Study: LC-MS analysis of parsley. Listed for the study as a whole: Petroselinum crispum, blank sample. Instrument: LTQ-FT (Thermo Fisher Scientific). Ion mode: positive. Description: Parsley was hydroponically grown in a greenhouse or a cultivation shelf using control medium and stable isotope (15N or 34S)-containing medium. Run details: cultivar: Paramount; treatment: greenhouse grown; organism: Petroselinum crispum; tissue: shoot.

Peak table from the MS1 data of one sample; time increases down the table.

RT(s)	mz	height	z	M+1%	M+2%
2219	489.1603	1.6e5	-	-	-
2219	788.2982	1.2e5	1	33	-
2219	365.0631	1.0e5	-	-	-
2219	653.2084	7.2e4	-	-	-
2219	578.3387	6.0e4	-	-	-
2219	571.2362	5.7e4	-	-	-
2219	707.1263	5.4e4	-	-	-
2219	372.1654	5.3e4	-	-	-
2219	462.1960	5.2e4	-	-	-
2219	206.0811	4.4e4	-	-	-
2219	309.0971	4.4e4	-	-	-
2219	1032.2272	3.2e4	-	-	-
2219	309.1898	2.3e4	-	-	-
2219	582.2715	2.1e4	-	-	-
2222	502.2486	2.0e5	1	20	-
2222	828.3486	8.6e4	-	-	-
2222	474.1911	7.1e4	-	-	-
2222	172.1690	1.5e4	-	-	-
2225	371.2087	5.9e4	-	-	-
2225	626.2133	5.8e4	-	-	-
2225	347.1704	5.7e4	-	-	-
2225	449.1648	2.3e4	-	-	-
2225	549.2531	2.1e4	-	-	-
2229	363.1626	9.5e4	-	-	-
2229	312.1648	5.6e4	-	-	-
2229	684.3416	5.1e4	-	-	-
2229	468.2088	2.5e4	-	-	-
2234	504.2189	2.0e5	1	27	-
2234	773.2109	6.9e4	-	-	-
2234	325.1393	4.7e4	-	-	-
2234	406.2419	2.2e4	-	-	-
2237	838.3846	1.5e5	1	53	-
2237	859.2133	1.4e5	1	36	-
2237	516.2249	6.2e4	-	-	-
2237	439.2162	5.1e4	-	-	-
2237	456.2440	3.2e4	-	-	-
2237	380.1905	3.1e4	-	-	-
2237	382.2069	2.4e4	-	-	-
2237	339.2004	1.8e4	-	-	-
2241	498.2541	5.4e4	-	-	-
